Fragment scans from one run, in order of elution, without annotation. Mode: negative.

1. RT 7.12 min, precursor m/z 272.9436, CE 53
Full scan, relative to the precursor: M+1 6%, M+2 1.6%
78.919: 2;
80.917: 100;
91.989: 1

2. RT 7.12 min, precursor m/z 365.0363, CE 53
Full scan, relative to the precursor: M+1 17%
50.538: 78;
68.601: 86;
71.014: 100;
81.718: 81;
95.719: 85;
202.555: 86;
213.887: 94

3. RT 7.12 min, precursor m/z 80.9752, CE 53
54.032: 100;
54.554: 99

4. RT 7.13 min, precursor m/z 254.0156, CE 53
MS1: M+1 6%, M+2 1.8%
51.040: 4;
61.988: 100;
63.993: 43;
71.089: 6;
91.990: 12;
124.870: 6;
191.193: 6

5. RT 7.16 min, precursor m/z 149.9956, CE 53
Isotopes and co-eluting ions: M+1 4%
53.518: 28;
70.205: 33;
70.493: 36;
79.130: 35;
83.535: 30;
84.476: 30;
84.540: 33;
91.992: 67;
105.715: 42;
106.006: 50;
149.996: 100

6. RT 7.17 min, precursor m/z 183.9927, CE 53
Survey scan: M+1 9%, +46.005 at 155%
68.996: 100;
69.999: 48;
72.964: 4;
91.989: 10;
91.994: 7;
112.987: 8;
113.991: 27

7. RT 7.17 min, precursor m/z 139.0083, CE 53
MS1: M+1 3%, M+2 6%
55.019: 2;
66.991: 2;
80.966: 100;
91.989: 4;
91.994: 4;
110.004: 2

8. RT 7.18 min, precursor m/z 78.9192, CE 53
66.012: 1;
78.919: 100

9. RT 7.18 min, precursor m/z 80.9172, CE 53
80.917: 100;
80.966: 9

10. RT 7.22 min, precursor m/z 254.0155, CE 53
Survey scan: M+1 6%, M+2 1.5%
61.988: 100

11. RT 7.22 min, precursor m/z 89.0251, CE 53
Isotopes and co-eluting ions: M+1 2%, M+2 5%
53.167: 2;
53.170: 2;
53.244: 2;
54.281: 2;
54.308: 2;
56.442: 2;
59.160: 2;
59.307: 2;
71.014: 4;
87.009: 3;
89.025: 100

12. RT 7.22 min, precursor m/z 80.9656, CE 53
80.917: 100;
80.966: 24

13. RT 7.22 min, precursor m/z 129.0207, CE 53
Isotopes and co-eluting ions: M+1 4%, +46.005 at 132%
54.307: 16;
67.019: 20;
72.384: 17;
73.777: 21;
84.944: 100;
123.941: 18

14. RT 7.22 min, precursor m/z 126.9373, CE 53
50.972: 5;
67.011: 5;
80.917: 100;
82.947: 37;
91.992: 17

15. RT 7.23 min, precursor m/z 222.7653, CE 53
78.919: 100;
80.917: 78;
91.991: 9;
222.766: 69

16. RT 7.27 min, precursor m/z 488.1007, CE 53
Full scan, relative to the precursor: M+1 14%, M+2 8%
50.964: 1;
58.030: 4;
74.025: 4;
80.966: 100;
81.888: 2;
82.031: 2;
87.057: 2;
91.991: 5;
99.058: 2;
123.057: 2;
128.037: 5;
141.069: 2;
143.048: 4;
348.088: 15;
374.125: 2;
475.008: 1

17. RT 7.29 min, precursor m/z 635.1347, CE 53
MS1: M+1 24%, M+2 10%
58.030: 5;
61.932: 3;
72.006: 4;
79.959: 4;
79.998: 4;
80.966: 100;
85.018: 4;
143.048: 5;
219.194: 4;
257.177: 4;
348.088: 8;
469.293: 5;
495.118: 5;
629.024: 5

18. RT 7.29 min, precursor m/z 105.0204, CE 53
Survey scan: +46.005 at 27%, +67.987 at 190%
59.014: 36;
72.932: 23;
72.994: 60;
75.009: 51;
85.977: 22;
105.021: 100

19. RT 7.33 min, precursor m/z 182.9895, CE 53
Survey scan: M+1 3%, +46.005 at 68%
68.996: 100;
112.987: 23

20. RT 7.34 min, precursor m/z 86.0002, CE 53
67.304: 11;
69.590: 11;
86.000: 100

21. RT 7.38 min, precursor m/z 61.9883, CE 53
61.988: 100

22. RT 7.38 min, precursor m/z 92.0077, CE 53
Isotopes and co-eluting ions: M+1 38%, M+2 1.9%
71.823: 100

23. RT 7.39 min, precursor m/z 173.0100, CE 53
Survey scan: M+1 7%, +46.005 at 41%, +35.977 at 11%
50.980: 28;
59.014: 27;
91.991: 100;
99.010: 40;
112.989: 75;
127.906: 35;
142.999: 58

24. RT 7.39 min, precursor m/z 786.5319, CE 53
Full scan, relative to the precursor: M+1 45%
78.959: 100;
96.971: 3;
101.858: 1;
135.180: 1;
152.997: 5;
279.234: 2;
283.265: 15;
326.729: 1;
786.534: 12

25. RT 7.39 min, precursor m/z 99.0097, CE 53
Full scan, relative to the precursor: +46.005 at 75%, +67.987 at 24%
69.012: 40;
71.014: 100;
91.989: 98;
91.994: 49

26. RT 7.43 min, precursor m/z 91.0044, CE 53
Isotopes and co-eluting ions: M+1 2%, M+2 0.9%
59.728: 94;
60.843: 79;
76.325: 100;
85.643: 92

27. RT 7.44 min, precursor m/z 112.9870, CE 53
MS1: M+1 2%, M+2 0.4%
68.996: 100;
112.987: 4

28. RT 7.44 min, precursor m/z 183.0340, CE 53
68.996: 100;
80.966: 17;
112.987: 27

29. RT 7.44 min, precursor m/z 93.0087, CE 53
65.015: 100;
70.067: 35;
93.010: 81

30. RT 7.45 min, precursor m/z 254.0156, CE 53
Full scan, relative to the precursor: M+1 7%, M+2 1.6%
61.988: 100;
62.985: 5;
63.423: 3;
91.991: 6;
134.281: 3;
224.691: 4

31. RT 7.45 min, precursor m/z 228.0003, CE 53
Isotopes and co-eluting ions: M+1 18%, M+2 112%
51.980: 29;
91.988: 66;
91.994: 100;
113.993: 65

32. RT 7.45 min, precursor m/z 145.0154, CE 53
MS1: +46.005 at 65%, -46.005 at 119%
50.843: 68;
50.932: 64;
51.820: 63;
63.903: 77;
69.503: 80;
71.592: 77;
73.800: 81;
113.666: 100;
116.481: 86

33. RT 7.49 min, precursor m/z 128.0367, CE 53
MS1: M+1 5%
53.455: 7;
58.768: 7;
60.227: 7;
60.281: 8;
64.660: 7;
83.798: 8;
84.754: 7;
91.988: 11;
91.994: 14;
128.037: 100

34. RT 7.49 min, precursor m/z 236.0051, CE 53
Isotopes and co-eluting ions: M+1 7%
50.579: 3;
61.988: 100;
65.454: 3;
77.567: 4;
85.538: 4;
90.457: 4;
91.990: 5;
99.659: 5;
122.541: 4;
126.689: 4;
140.716: 4;
148.276: 4;
154.445: 4;
223.289: 4;
227.545: 5

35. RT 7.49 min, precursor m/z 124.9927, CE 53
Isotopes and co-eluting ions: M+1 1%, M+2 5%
61.988: 1;
79.958: 100;
94.982: 18;
96.961: 2;
106.982: 5;
124.993: 41

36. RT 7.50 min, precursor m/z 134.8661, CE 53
60.076: 6;
65.015: 16;
66.010: 8;
68.885: 6;
82.969: 7;
89.025: 9;
92.021: 7;
92.026: 41;
134.867: 100

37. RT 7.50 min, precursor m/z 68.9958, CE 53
57.653: 100;
65.191: 98

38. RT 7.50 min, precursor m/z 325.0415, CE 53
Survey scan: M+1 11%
52.894: 19;
66.897: 21;
71.014: 81;
79.958: 100;
80.966: 24;
91.991: 58;
115.005: 56;
133.016: 47;
246.889: 24

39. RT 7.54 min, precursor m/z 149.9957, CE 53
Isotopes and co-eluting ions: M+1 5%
61.920: 31;
91.990: 57;
106.006: 76;
120.900: 41;
125.007: 38;
149.996: 100

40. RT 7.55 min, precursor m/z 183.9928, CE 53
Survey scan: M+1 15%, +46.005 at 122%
68.996: 100;
69.999: 55;
80.966: 20;
113.990: 15

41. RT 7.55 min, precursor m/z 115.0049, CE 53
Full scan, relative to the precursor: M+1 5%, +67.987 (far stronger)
50.429: 77;
74.590: 67;
83.913: 77;
91.993: 100

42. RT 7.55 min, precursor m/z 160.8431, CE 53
52.988: 22;
54.037: 24;
56.979: 28;
160.843: 100

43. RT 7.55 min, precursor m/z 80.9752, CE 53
52.139: 100;
56.766: 88;
78.072: 100;
79.309: 93

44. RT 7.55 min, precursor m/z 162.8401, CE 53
51.112: 30;
98.654: 31;
148.193: 33;
162.841: 100

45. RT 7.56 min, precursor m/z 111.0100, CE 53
51.003: 88;
99.873: 100

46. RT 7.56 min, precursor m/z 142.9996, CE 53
50.627: 49;
55.467: 52;
59.830: 44;
91.989: 100;
115.843: 53;
131.282: 65;
143.000: 68

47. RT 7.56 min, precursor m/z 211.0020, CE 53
51.033: 36;
87.010: 100;
91.992: 73;
99.074: 43;
135.848: 44;
155.961: 42

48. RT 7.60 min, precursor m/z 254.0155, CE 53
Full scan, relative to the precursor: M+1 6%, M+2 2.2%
61.988: 100

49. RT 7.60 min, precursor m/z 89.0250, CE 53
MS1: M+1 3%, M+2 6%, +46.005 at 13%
58.116: 2;
67.083: 2;
68.787: 2;
70.275: 3;
89.025: 100

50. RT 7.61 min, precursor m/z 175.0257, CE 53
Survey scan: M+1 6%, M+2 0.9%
59.014: 40;
87.010: 65;
88.013: 100;
90.066: 31;
91.993: 42;
105.998: 36;
108.063: 36;
158.886: 35

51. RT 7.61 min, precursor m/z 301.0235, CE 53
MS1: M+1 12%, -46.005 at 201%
52.918: 8;
55.065: 9;
77.079: 10;
79.958: 100;
91.989: 10;
94.982: 15;
106.875: 9;
115.836: 9;
124.993: 34

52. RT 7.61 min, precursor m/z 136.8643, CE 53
58.171: 9;
91.325: 11;
112.874: 13;
116.241: 13;
123.301: 11;
136.864: 100

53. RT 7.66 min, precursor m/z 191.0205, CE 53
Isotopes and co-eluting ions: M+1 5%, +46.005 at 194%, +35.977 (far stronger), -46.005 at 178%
50.902: 70;
71.014: 97;
87.926: 90;
91.990: 100;
168.008: 93

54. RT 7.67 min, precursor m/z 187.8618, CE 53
61.988: 100;
61.992: 19;
75.874: 26;
91.995: 31;
93.127: 27;
122.165: 28;
141.870: 69;
159.880: 35

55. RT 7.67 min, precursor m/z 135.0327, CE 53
65.015: 31;
81.098: 20;
89.882: 22;
92.026: 100;
135.033: 94

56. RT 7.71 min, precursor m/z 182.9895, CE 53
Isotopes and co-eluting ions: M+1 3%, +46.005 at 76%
68.996: 100;
112.987: 25

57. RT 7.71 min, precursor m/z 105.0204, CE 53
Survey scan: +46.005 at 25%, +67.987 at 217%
59.014: 38;
72.994: 19;
75.009: 35;
91.990: 100;
105.021: 60

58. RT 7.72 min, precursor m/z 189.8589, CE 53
61.989: 100;
71.999: 25;
91.992: 41;
124.980: 27;
143.867: 62;
150.846: 28

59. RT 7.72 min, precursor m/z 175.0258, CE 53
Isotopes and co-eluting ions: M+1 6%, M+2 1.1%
63.029: 47;
87.010: 61;
89.014: 100;
91.991: 91;
146.036: 61

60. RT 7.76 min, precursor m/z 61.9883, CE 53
61.988: 100

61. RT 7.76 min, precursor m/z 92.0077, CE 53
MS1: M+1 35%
58.271: 100;
73.498: 100

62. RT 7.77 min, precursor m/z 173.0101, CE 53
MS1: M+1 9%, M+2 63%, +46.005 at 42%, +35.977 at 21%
77.000: 33;
91.988: 66;
91.994: 100;
112.989: 39;
115.866: 30;
126.878: 34

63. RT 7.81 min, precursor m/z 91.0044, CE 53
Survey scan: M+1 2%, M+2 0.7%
55.116: 88;
67.292: 94;
78.227: 100

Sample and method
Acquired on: Thermo Q Exactive Orbitrap
Run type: pooled QC
This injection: sample source: Quality Control; treatment group: Quality Control; chromatography: HILIC; Merck SeQuant ZIC-HILIC (150 x 2.1 mm, 5 µm); material: Duodenum
Dataset: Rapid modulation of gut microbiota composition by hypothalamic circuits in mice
